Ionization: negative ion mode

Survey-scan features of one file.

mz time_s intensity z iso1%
638.672 48 4.4e2 - -
1058.481 48 3.4e2 - -
130.957 48 3.0e2 - -
1228.396 48 1.8e2 - -
1310.370 48 1.8e2 - -
888.594 48 1.7e2 - -
1388.350 48 1.6e2 - -
720.674 48 1.5e2 - -
1307.386 48 1.4e2 - -
1055.502 48 1.1e2 - -
1728.179 48 1.0e2 - -
1432.316 48 8.1e1 - -
384.835 48 6.2e1 - -
128.954 48 2.9e3 - -
296.875 48 1.5e3 1 6
470.755 48 4.3e2 - -
554.714 48 3.5e2 - -
129.962 48 9.4e1 - -
214.916 48 9.0e1 - -
1484.268 48 6.1e1 - -
1329.382 48 5.6e1 - -
1344.355 49 6.7e1 - -
1257.410 49 4.3e1 - -
131.081 49 8.7e1 - -
104.031 50 7.6e2 - -
131.043 50 4.4e2 - -
173.100 50 3.0e2 - -
132.026 50 9.5e2 - -
108.900 50 5.5e2 - -
127.048 50 1.9e2 - -
333.055 50 1.8e2 - -
162.935 51 1.8e3 - -
195.046 51 9.3e1 - -
128.032 51 9.1e1 - -
364.835 51 2.3e2 - -
245.039 51 2.2e2 - -
465.789 51 1.3e2 - -
263.887 51 8.8e1 - -
197.914 51 7.7e1 - -
437.757 51 6.7e1 - -
336.809 51 4.7e1 - -
165.036 52 6.3e1 - -
102.055 52 5.7e1 - -
107.992 53 6.6e1 - -
703.935 54 6.2e1 - -
316.735 55 2.0e2 - -
602.991 55 1.3e2 - -
126.904 55 7.7e1 - -
738.915 55 4.8e1 - -
565.036 56 5.4e2 1 15
606.064 56 1.4e2 - -
439.070 56 2.1e3 1 18
820.131 56 1.8e2 - -
882.141 56 1.2e2 - -
955.064 56 1.1e2 - -
262.054 56 1.0e2 - -
135.919 56 1.0e2 - -
165.906 56 4.4e1 - -
404.094 57 1.5e3 - -
1161.245 57 5.8e2 1 52
683.206 57 4.5e2 - -
242.075 57 3.7e2 - -
379.076 57 3.2e2 - -
601.118 57 3.1e2 - -
566.143 57 2.5e2 - -
342.108 57 2.1e2 - -
917.112 57 1.9e2 - -
575.002 57 1.8e2 - -
1504.368 57 1.5e2 - -
643.158 57 1.5e2 - -
1297.175 57 1.2e2 - -
736.119 57 9.2e1 - -
760.052 57 7.8e1 - -
113.031 57 7.0e1 - -
146.042 57 6.0e1 - -
649.168 57 5.9e1 1 48
378.001 57 5.5e1 - -
263.891 57 5.1e1 - -
623.148 57 4.9e1 - -
175.020 57 5.8e2 - -
436.034 57 3.2e2 - -
209.062 57 3.2e2 - -
540.041 57 2.7e2 - -
337.071 57 2.6e2 - -
115.001 57 2.3e2 - -
179.052 57 1.9e2 - -
913.239 57 1.0e2 - -
452.029 57 9.9e1 - -
323.023 57 9.5e1 - -
357.079 57 7.3e1 - -
488.983 57 7.1e1 - -
541.055 57 6.7e1 - -
438.026 57 6.5e1 - -
473.146 57 5.3e1 - -
492.987 57 5.1e1 - -
458.019 57 4.8e1 - -
129.020 57 4.7e1 - -
161.040 57 4.4e1 - -
477.026 57 4.3e1 - -
211.896 58 4.2e1 - -
602.994 59 9.0e1 - -
535.023 60 5.6e1 - -
566.035 61 9.1e1 - -
523.952 62 1.4e2 1 14
391.025 72 4.4e1 - -
358.980 75 5.0e1 - -
272.087 77 4.5e1 - -
358.986 78 6.4e1 - -
643.159 79 4.3e1 - -
523.955 79 5.5e1 - -
344.025 80 7.0e1 - -
337.072 81 1.0e2 - -
467.991 82 4.3e1 - -
817.017 83 1.4e2 1 32
829.987 83 5.4e1 1 42
816.028 84 1.1e2 - -
755.009 86 4.4e1 - -
344.029 86 8.6e1 - -
786.010 86 8.4e1 - -
456.935 86 5.0e1 - -
332.011 86 4.6e1 - -
360.011 87 3.1e2 - -
272.084 87 1.5e2 - -
703.048 87 5.8e1 - -
359.016 87 3.8e2 - -
733.065 87 1.5e2 - -
667.070 87 8.7e1 - -
457.957 87 7.4e1 - -
1054.139 88 1.6e2 1 52
254.075 88 1.0e2 - -
210.085 88 5.2e1 1 19
288.061 88 4.8e1 1 13
179.043 88 4.7e1 - -
338.063 88 4.6e1 - -
666.065 88 1.1e2 - -
748.022 88 1.0e2 1 54
143.044 88 6.0e1 - -
306.069 89 5.1e2 1 16
695.106 89 6.0e1 - -
288.066 89 5.5e1 - -
735.071 89 5.2e1 - -
359.012 89 3.2e2 - -
1084.148 89 2.3e2 1 44
457.965 89 7.4e1 - -
128.033 89 5.8e1 - -
210.082 89 5.2e1 1 19
391.033 90 1.3e2 - -
332.005 92 4.7e1 - -
1051.123 93 7.3e1 - -
830.989 93 4.3e1 - -
540.044 93 2.4e2 1 18
259.011 93 6.6e1 - -
486.951 94 5.3e1 - -
345.906 94 4.5e1 - -
754.994 96 5.6e1 - -
786.020 97 5.3e1 - -
565.034 97 4.3e1 - -
436.035 97 1.5e2 - -
361.020 98 6.8e1 - -
486.948 99 5.7e1 - -
1190.016 99 5.3e1 - -
755.006 100 6.8e1 - -
801.010 100 9.4e1 - -
786.008 100 7.7e1 - -
769.045 101 5.6e1 - -
456.941 101 4.4e1 - -
785.012 102 2.6e2 - -
771.015 102 5.8e1 - -
556.947 102 4.8e1 - -
358.009 103 2.2e3 - -
359.023 103 5.2e2 - -
360.018 103 4.5e2 - -
799.975 103 1.4e2 - -
787.015 103 9.4e1 - -
361.026 103 7.8e1 - -
769.030 103 6.5e1 - -
1189.017 103 6.1e1 - -
778.070 103 4.8e1 - -
259.008 104 1.3e2 - -
392.032 104 7.0e1 - -
1191.027 104 6.6e1 1 90
747.057 104 6.5e1 - -
779.055 104 5.0e1 - -
801.023 104 1.3e2 - -
274.987 104 8.5e1 - -
556.952 104 5.4e1 - -
750.035 104 4.3e1 - -
388.007 105 3.4e3 - -
389.030 105 1.5e3 - -
390.027 105 1.3e3 - -
815.021 105 5.1e2 1 29
829.976 105 2.7e2 1 36
777.067 105 2.0e2 - -
467.986 105 1.6e2 - -
1220.032 105 1.6e2 1 44
799.054 105 1.2e2 - -
1219.026 105 1.0e2 - -
332.009 105 9.8e1 - -
135.968 105 6.2e1 - -
146.026 105 6.0e1 - -
